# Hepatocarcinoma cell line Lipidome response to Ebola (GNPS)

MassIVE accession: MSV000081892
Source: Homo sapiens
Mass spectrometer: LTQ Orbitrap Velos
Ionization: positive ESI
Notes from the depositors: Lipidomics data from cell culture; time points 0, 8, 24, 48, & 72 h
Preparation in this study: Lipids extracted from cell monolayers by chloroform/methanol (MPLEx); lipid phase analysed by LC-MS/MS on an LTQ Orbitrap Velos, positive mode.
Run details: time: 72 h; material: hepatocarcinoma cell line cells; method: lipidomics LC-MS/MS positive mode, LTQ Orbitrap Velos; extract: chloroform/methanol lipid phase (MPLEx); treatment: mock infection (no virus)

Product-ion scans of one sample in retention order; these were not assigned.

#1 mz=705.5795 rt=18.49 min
186.0776  11; 185.0769  29; 184.0733  100; 124.9999  2

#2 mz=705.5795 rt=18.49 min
687.6420  15; 686.6151  3; 186.0434  11; 185.0535  27; 184.0415  100

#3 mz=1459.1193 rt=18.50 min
940.7490  6; 939.7889  100; 939.1401  9; 886.7932  2; 880.6942  1; 859.7733  2; 770.7070  9; 757.6499  4; 756.6811  85; 717.6742  3; 704.6552  3; 703.6606  57; 685.6931  2

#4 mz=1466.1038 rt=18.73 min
1407.1368  3; 1406.1771  3; 917.6876  3; 916.7075  6; 915.6978  4; 818.7557  1; 748.6599  6; 747.6600  16; 746.6631  11; 734.5989  36; 733.6630  100; 732.7393  81

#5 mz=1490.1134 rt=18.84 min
1490.1171  1; 1431.1741  5; 941.7573  6; 915.7832  5; 843.8457  1; 772.6987  15; 758.6849  100; 746.6924  13; 732.6678  90

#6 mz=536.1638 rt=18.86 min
503.1085  3; 415.0374  56; 359.0290  14; 355.0704  3; 344.9770  22; 341.0183  16; 326.9664  11; 299.0622  86; 297.0836  2; 283.0306  1; 281.0515  100; 239.0953  5; 225.0434  4; 223.0640  12; 221.0847  15; 167.0556  9; 149.0451  55; 147.0659  11

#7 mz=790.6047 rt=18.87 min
776.2242  7; 720.5884  6; 708.3633  6; 656.5548  7; 649.5226  26; 605.5420  19; 582.1049  7; 508.7195  9; 476.3162  19; 421.7527  6; 393.1133  6; 341.8722  8; 213.2306  7; 197.0229  9; 188.1513  6; 184.0736  100; 124.9993  7; 121.1006  8

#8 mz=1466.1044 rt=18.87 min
1407.1305  4; 1406.1218  1; 917.8033  4; 916.7214  7; 915.7769  2; 818.7932  1; 748.7103  6; 747.6436  14; 746.6587  11; 734.6604  45; 733.6531  100; 732.6349  72

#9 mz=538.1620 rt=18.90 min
417.0354  93; 416.0373  15; 361.0263  20; 346.9742  27; 343.0155  21; 328.9635  15; 301.0593  90; 300.0626  33; 299.0620  73; 283.0487  100; 282.0518  42; 281.0515  87; 223.0656  13; 221.0845  17; 167.0557  16; 151.0416  26; 149.0450  90; 147.0658  18

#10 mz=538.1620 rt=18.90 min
521.1354  100; 520.2707  6; 505.1040  37; 504.2138  4; 301.0206  2; 299.0679  2; 283.0571  11; 282.0854  4; 281.0734  8

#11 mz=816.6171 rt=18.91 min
758.6638  4; 757.6469  1; 631.6506  100; 630.6996  20; 629.6754  13

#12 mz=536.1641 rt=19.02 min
503.1070  4; 415.0369  54; 399.0080  2; 359.0289  13; 355.0700  3; 344.9766  22; 341.0180  15; 326.9659  11; 299.0619  86; 297.0837  2; 281.0512  100; 239.0950  5; 225.0430  4; 223.0637  11; 221.0844  15; 167.0555  9; 149.0449  56; 147.0657  11

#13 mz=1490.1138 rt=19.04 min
1431.1306  5; 941.7241  6; 915.7625  5; 843.8594  1; 817.8413  1; 772.6947  14; 759.3435  2; 758.6781  100; 746.7109  13; 732.6807  90

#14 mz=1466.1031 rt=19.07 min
1407.2046  3; 1406.2177  3; 917.7449  2; 916.7699  7; 915.7390  4; 818.7888  1; 748.7153  5; 747.7324  15; 746.7490  11; 734.6598  29; 733.7091  100; 732.7839  76

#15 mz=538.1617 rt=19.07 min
417.0346  70; 361.0277  17; 346.9735  38; 344.9743  16; 343.0153  20; 328.9625  22; 301.0590  78; 300.0626  37; 299.0617  80; 283.0484  100; 282.0511  34; 281.0511  82; 223.0644  15; 221.0845  19; 167.0556  15; 151.0415  23; 149.0448  99; 147.0657  18

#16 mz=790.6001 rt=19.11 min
732.6088  14; 650.1982  2; 649.5466  100; 605.6014  18

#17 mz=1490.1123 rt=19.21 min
1431.2386  5; 941.7871  5; 915.7438  5; 843.7894  1; 772.7150  15; 758.6899  100; 746.6977  14; 732.6625  89

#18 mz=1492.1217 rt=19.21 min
1433.1417  6; 1432.1121  5; 942.7001  7; 941.6479  3; 916.7272  5; 915.6156  4; 774.6693  5; 773.6658  14; 772.6635  11; 760.6205  33; 759.6376  100; 758.6492  70; 748.7003  5; 747.6470  13; 746.6454  12; 734.5962  25; 733.6355  89; 732.6506  69

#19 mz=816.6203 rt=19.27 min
759.4438  2; 758.6580  100; 757.7062  3; 756.7640  1; 718.9025  1; 675.6870  9; 631.6475  85; 630.7759  15; 629.7110  12; 376.3579  1

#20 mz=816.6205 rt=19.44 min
758.6631  61; 756.6821  1; 675.6224  58; 631.6646  100; 630.7728  14; 629.6939  7; 504.7480  1; 503.7077  1; 502.4537  1; 184.1312  1

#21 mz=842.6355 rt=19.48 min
784.7014  100; 783.5656  22; 779.6447  1; 701.8279  2; 659.6730  4; 658.2569  2; 657.6240  33; 656.8013  4; 655.7636  4

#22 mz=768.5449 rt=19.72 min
768.5529  10; 709.4786  27; 627.5265  22; 626.5234  4; 585.4854  93; 563.5042  54; 453.2383  3; 341.2957  6; 340.2930  11; 339.2898  7; 265.2524  2; 203.1802  2; 184.0735  9; 146.9819  100; 135.1168  2; 121.1012  3; 109.1012  2; 95.0853  3

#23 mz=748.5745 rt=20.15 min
624.5046  10; 623.5246  4; 186.0057  7; 185.0378  23; 184.0358  100

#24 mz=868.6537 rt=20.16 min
850.8554  3; 825.6090  1; 824.7321  2; 810.6544  55; 809.6556  4; 808.6667  5; 805.5253  3; 781.5776  2; 770.7055  2; 727.7123  6; 685.5948  3; 683.6432  100; 682.7654  5; 681.7221  2; 629.6064  3; 612.4051  1; 528.3053  3; 504.4352  1

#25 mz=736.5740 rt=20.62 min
186.0958  10; 185.0526  27; 184.0587  100

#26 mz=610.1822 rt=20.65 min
489.0565  2; 418.9960  6; 415.0376  10; 400.9855  16; 355.0707  100; 344.9774  5; 339.0392  1; 326.9663  3; 299.0623  18; 285.0101  31; 281.0517  21; 266.9996  11; 239.0954  12; 225.0435  3; 221.0848  34; 167.0557  3; 149.0452  18; 147.0660  3

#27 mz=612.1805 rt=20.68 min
417.0349  14; 402.9829  18; 357.0678  100; 356.0707  55; 355.0704  78; 301.0593  10; 299.0620  16; 287.0067  19; 286.0100  13; 285.0099  28; 283.0481  13; 281.0512  18; 266.9990  10; 239.0953  15; 223.0809  14; 222.0849  12; 221.0845  40; 149.0450  24

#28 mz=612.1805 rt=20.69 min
595.1718  5; 594.2395  2; 579.1608  9; 578.2775  2; 491.1798  2; 373.1258  5; 372.0963  4; 371.1062  4; 357.6999  3; 357.0709  100; 356.1166  60; 355.1472  75; 283.0605  4; 282.0633  3; 281.0570  4; 223.1400  2; 222.0549  2; 221.0667  5

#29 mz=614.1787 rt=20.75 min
419.0342  9; 404.9819  12; 402.9831  13; 359.0663  60; 358.0676  47; 357.0679  100; 356.0705  29; 355.0707  23; 301.0584  14; 287.0069  25; 285.0098  14; 283.0486  18; 268.9965  9; 223.0809  27; 222.0855  13; 221.0844  25; 151.0416  11; 149.0449  20

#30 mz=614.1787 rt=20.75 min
597.0807  9; 581.1177  12; 580.3529  2; 419.0998  2; 375.0348  5; 373.1408  5; 359.0619  67; 358.0625  49; 357.0679  100; 356.0897  29; 355.0885  20; 284.0121  2; 283.0169  6; 282.1190  3; 280.9534  2; 223.0819  5; 222.0440  2; 221.0901  3

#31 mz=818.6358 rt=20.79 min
775.6769  4; 760.6214  100; 678.3193  1; 677.5587  100; 663.8100  2; 633.6315  11; 552.4373  2; 504.5421  5; 184.1386  5

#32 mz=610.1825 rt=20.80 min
489.0554  2; 418.9955  6; 415.0371  11; 400.9848  15; 373.0809  1; 355.0703  100; 344.9770  4; 326.9662  3; 299.0620  16; 285.0098  25; 281.0513  19; 266.9991  8; 239.0951  11; 225.0434  2; 221.0845  30; 167.0555  2; 149.0450  15; 147.0658  3

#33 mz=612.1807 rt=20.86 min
417.0358  14; 402.9828  18; 357.0681  100; 356.0713  37; 355.0704  61; 301.0595  8; 299.0622  15; 287.0071  16; 286.0103  9; 285.0103  24; 283.0491  11; 281.0513  15; 267.0001  7; 239.0950  11; 223.0816  16; 222.0852  9; 221.0846  31; 149.0452  20

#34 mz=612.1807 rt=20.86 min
595.3618  5; 594.6689  2; 579.1861  8; 491.0880  2; 417.2608  2; 373.2581  6; 372.1530  3; 371.1793  2; 357.9365  2; 357.0940  100; 356.1282  37; 355.1588  57; 301.2108  2; 283.1115  5; 282.1063  3; 281.1518  5; 223.1554  3; 221.1318  5

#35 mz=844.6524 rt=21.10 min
801.5888  2; 786.7536  24; 785.6927  2; 784.9923  1; 703.6742  100; 659.7228  50

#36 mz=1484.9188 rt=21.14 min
1467.7238  8; 1467.1096  100; 1396.2714  6; 1263.9124  6; 1229.1569  5; 1194.2234  14; 1178.0917  5; 1160.0530  8; 1090.7424  22; 990.2324  19; 840.5289  12; 834.7239  12; 809.8220  11; 762.6337  19; 648.6427  4; 632.9788  11; 631.5663  5

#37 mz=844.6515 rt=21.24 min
826.9121  2; 806.8054  1; 798.8817  2; 791.7856  1; 786.7433  95; 785.8112  10; 785.1533  4; 704.6714  1; 703.6570  83; 661.0062  1; 659.7308  100; 484.4833  1; 361.4225  1

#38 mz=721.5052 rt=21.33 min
704.8270  11; 703.6595  68; 663.4527  23; 619.3416  8; 606.6168  10; 597.6378  19; 596.7623  61; 580.6350  100; 579.6721  19; 578.5607  38; 549.3977  9; 505.4503  14; 492.4271  10; 450.3845  9; 366.1677  8; 299.1933  9; 272.2411  9; 184.1469  11

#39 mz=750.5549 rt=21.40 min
732.0682  1; 663.4634  5; 652.5327  1; 651.4874  5; 626.6609  13; 625.5288  17; 364.2507  2; 186.1370  4; 185.0551  18; 184.0345  100

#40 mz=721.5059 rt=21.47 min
703.7447  22; 663.5368  5; 661.6798  18; 660.8650  11; 659.2908  6; 633.4613  5; 624.2522  6; 597.6753  16; 596.6680  20; 591.5431  5; 580.5820  100; 579.5558  22; 578.7767  18; 567.5545  7; 535.4521  7; 531.5187  6; 509.1345  17; 184.0898  20

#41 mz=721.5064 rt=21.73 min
703.6390  8; 702.7339  1; 677.5030  1; 663.5191  3; 661.5410  5; 623.5635  2; 597.5253  2; 591.3918  5; 580.6617  7; 579.5201  1; 533.3493  1; 507.3347  2; 506.4138  7; 465.4319  1; 425.9799  1; 345.2086  3; 185.0728  8; 184.0631  100

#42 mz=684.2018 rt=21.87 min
475.0034  8; 429.0888  44; 418.9958  6; 400.9850  17; 359.0288  93; 355.0705  72; 341.0180  100; 299.0621  16; 285.0099  22; 281.0514  19; 266.9991  8; 239.0952  17; 225.0432  32; 223.0639  7; 221.0846  47; 207.0327  7; 149.0450  32; 147.0657  6

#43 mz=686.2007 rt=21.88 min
431.0871  54; 430.0894  24; 429.0884  27; 361.0262  100; 360.0290  59; 359.0287  95; 357.0679  73; 356.0706  41; 355.0703  71; 343.0157  94; 342.0183  62; 341.0179  92; 285.0099  27; 239.0951  28; 225.0433  53; 223.0796  26; 221.0844  73; 149.0449  62

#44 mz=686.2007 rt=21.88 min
653.3582  1; 447.0911  3; 445.1354  2; 431.0838  100; 430.1484  39; 429.1057  47; 361.0220  3; 360.2115  1; 359.0960  1; 357.0743  16; 356.0973  7; 355.1026  13; 343.0238  10; 342.0476  5; 341.0272  8; 283.0987  1; 281.0488  2; 221.0703  2

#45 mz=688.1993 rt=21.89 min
431.0872  30; 363.0236  37; 362.0269  44; 361.0265  97; 360.0293  41; 359.0323  35; 358.0680  31; 357.0682  73; 345.0139  35; 344.0159  44; 343.0154  100; 342.0182  45; 341.0176  36; 227.0394  29; 225.0435  34; 223.0807  41; 221.0845  48; 149.0449  57

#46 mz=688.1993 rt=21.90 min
671.1152  4; 447.1164  3; 433.0550  77; 432.0811  62; 431.1088  100; 430.1230  28; 429.1043  18; 361.0156  4; 359.0739  12; 358.0656  11; 357.0749  24; 356.0521  8; 355.0942  7; 345.0145  6; 344.0115  7; 343.0202  15; 342.0147  7; 341.0056  4

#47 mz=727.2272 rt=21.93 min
709.6138  92; 708.8247  79; 697.7167  29; 683.7184  79; 668.5772  100; 667.5530  40; 666.8284  58; 639.4830  62; 629.6780  54; 597.4973  40; 580.4824  31; 539.3878  38; 483.5221  31; 471.1890  39; 392.3878  84; 381.2325  39; 365.3784  36; 364.4048  40

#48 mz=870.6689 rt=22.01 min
852.7953  2; 835.7407  1; 834.6478  2; 812.6804  100; 811.6676  5; 810.4835  2; 687.7162  1; 685.6539  32; 528.4744  3; 506.3453  2

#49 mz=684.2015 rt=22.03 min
475.0030  7; 429.0887  47; 418.9965  6; 400.9847  16; 359.0287  94; 355.0703  77; 341.0179  100; 299.0620  16; 285.0098  23; 281.0512  17; 266.9994  8; 239.0951  18; 225.0432  35; 223.0638  7; 221.0845  50; 207.0326  8; 149.0449  36; 147.0655  6

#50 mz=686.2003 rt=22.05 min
669.6432  2; 668.9626  3; 447.1627  2; 446.0209  2; 445.1611  2; 431.0880  100; 430.0862  36; 429.0902  43; 360.9535  2; 360.1819  2; 357.0522  13; 356.0916  6; 355.0717  9; 343.0100  11; 342.0979  4; 341.1969  7; 339.2667  2; 221.1282  2

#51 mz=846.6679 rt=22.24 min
828.6879  2; 817.5021  1; 816.7551  1; 811.9274  1; 810.9155  1; 803.7171  1; 789.3903  2; 788.7477  100; 787.7728  14; 786.6477  4; 705.7350  38; 703.9484  3; 665.6359  1; 663.6587  2; 661.8187  14; 575.7043  2; 504.4136  2; 184.1119  1

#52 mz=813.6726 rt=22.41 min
795.6907  11; 794.6939  14; 754.5719  7; 753.5878  22; 752.6451  4; 629.5619  3; 186.1035  3; 185.0756  17; 184.0598  100

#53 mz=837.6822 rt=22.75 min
819.7503  26; 808.5015  3; 779.6698  1; 778.6633  86; 777.7081  85; 776.7480  7; 696.7758  2; 654.6600  8; 653.6420  7; 652.6522  2; 184.0661  100

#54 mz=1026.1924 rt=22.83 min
1009.2399  21; 1008.1509  3; 993.9811  3; 993.2003  100; 919.3091  2; 905.1750  26; 831.1975  3; 817.1697  2; 772.8292  1

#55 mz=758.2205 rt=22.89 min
475.0040  8; 429.0891  18; 415.0374  61; 359.0291  65; 355.0707  49; 344.9772  18; 341.0183  69; 326.9663  11; 299.0623  85; 285.0099  14; 281.0516  100; 239.0954  19; 225.0434  33; 221.0848  51; 207.0328  7; 167.0556  11; 149.0451  66; 147.0659  12

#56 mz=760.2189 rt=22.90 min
417.0351  46; 415.0369  37; 361.0262  42; 360.0290  28; 359.0287  50; 355.0703  34; 343.0161  36; 342.0178  30; 341.0179  54; 301.0592  34; 300.0622  35; 299.0619  78; 283.0487  40; 282.0515  35; 281.0512  100; 225.0432  37; 221.0845  57; 149.0449  88

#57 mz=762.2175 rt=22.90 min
638.5837  31; 418.0359  16; 417.0350  31; 361.0262  30; 357.0674  30; 343.0153  33; 301.0592  36; 300.0622  23; 299.0617  30; 283.0484  43; 282.0516  24; 281.0513  37; 225.0426  18; 223.0811  18; 221.0845  27; 184.0734  100; 151.0417  19; 149.0450  59

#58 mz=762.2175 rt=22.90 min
638.6228  69; 507.1053  98; 506.1145  75; 505.1111  100; 504.1194  34; 433.1017  34; 432.1035  37; 431.1467  59; 430.0924  25; 357.1077  20; 300.9849  24; 299.0273  16; 285.0412  17; 284.0573  29; 283.0427  90; 282.0538  48; 281.0615  64; 184.0654  22

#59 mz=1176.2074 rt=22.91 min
1160.3043  12; 1159.5913  6; 1144.6790  7; 1143.9745  4; 1142.3113  100; 1141.1855  6; 1128.2317  61; 1127.1132  4; 1117.6373  4; 1070.1128  8; 1054.3781  19; 1040.2250  41; 1039.4219  16; 966.1628  10; 965.0355  3; 952.2117  10; 951.1423  5; 906.2750  3

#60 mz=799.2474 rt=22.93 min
781.8607  19; 739.8068  3; 658.7598  7; 657.7004  23; 185.0392  1; 184.1020  100

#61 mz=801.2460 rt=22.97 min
783.7231  6; 782.6937  17; 741.5558  1; 677.6611  1; 676.7584  2; 659.6797  4; 186.0862  2; 185.0380  14; 184.0416  100

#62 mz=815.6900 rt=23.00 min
797.7277  14; 796.6992  3; 785.4605  2; 755.6597  2; 186.0490  8; 185.0240  26; 184.0117  100

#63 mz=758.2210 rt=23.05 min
475.0031  8; 429.0889  18; 415.0374  56; 359.0287  60; 355.0704  46; 344.9766  18; 341.0181  64; 326.9662  9; 299.0621  82; 285.0099  14; 281.0514  100; 239.0954  19; 225.0433  33; 221.0846  48; 184.0735  34; 167.0556  12; 149.0450  67; 147.0658  13

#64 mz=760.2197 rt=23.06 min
417.0343  10; 415.0376  7; 361.0263  8; 359.0290  9; 357.0677  6; 343.0149  8; 342.0175  6; 341.0184  11; 301.0590  8; 300.0622  7; 299.0623  16; 283.0485  9; 282.0516  8; 281.0518  17; 225.0429  7; 221.0846  11; 184.0735  100; 149.0451  17

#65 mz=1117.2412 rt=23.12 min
1101.3165  52; 1100.4575  18; 1085.3469  14; 1083.1401  33; 1074.9725  8; 1069.2196  50; 1059.9216  7; 1058.9305  7; 1057.8308  7; 1011.3813  58; 1010.5390  23; 995.3244  100; 994.4965  35; 981.2215  32; 907.1073  16; 893.1195  9; 836.8347  8; 835.7297  11

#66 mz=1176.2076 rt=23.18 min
1159.8929  100; 1158.8578  47; 1148.9839  77; 1142.6958  42; 1139.8315  36; 1133.9821  44; 1118.9875  44; 1104.3580  35; 1092.8398  95; 1091.4792  55; 1088.9935  56; 1065.4299  57; 1038.7955  35; 961.5627  44; 908.9179  41; 823.7156  74; 652.4908  37; 453.4695  40

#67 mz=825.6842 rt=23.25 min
807.7888  19; 796.2694  1; 766.7338  48; 765.7669  64; 764.8642  5; 684.7339  11; 642.7369  2; 641.7278  2; 184.0619  100

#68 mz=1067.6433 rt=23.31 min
1067.6578  2; 1011.5836  19; 955.5196  100; 951.1003  1; 899.4575  97; 843.3941  79; 828.1993  1; 787.3301  15; 757.7822  1; 731.2627  1; 706.7410  1; 666.6884  1; 540.6144  1; 515.5351  1; 331.8559  1; 274.3313  1; 166.8772  1; 126.8262  1

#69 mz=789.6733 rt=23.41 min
771.7881  7; 770.8035  19; 186.0468  3; 185.0538  16; 184.0435  100

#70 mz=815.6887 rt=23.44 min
797.7297  29; 186.0559  9; 185.0911  26; 184.0728  100

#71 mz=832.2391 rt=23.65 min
429.0891  6; 415.0374  24; 400.9853  12; 359.0289  21; 355.0705  100; 344.9771  10; 341.0182  23; 299.0621  36; 285.0099  23; 281.0515  42; 266.9994  8; 239.0953  16; 225.0433  17; 221.0846  43; 184.0736  5; 167.0556  5; 149.0451  31; 147.0658  6

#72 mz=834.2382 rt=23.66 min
417.0351  19; 415.0368  17; 359.0283  21; 357.0677  65; 356.0706  50; 355.0701  100; 341.0175  22; 301.0590  17; 299.0618  42; 285.0096  30; 283.0480  17; 282.0514  18; 281.0511  51; 239.0952  24; 225.0432  26; 222.0848  15; 221.0844  61; 149.0448  53

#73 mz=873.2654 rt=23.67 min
852.6657  5; 829.5753  8; 813.5806  10; 732.5984  50; 731.5943  100; 710.6162  11; 709.6157  19; 709.4544  5; 690.5311  7; 689.5591  9; 525.3315  6; 463.2266  8; 459.7476  5; 423.3813  12; 184.0734  20; 164.0081  53; 146.9814  11; 120.9661  33

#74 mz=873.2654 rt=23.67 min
855.6821  17; 854.7644  9; 838.8830  4; 837.9722  4; 830.7068  44; 829.6721  99; 815.6954  5; 814.7025  44; 813.6924  67; 812.6551  7; 785.5972  5; 749.5844  6; 732.7154  59; 731.6811  100; 690.7177  22; 689.6564  16; 687.8612  9; 553.5016  4
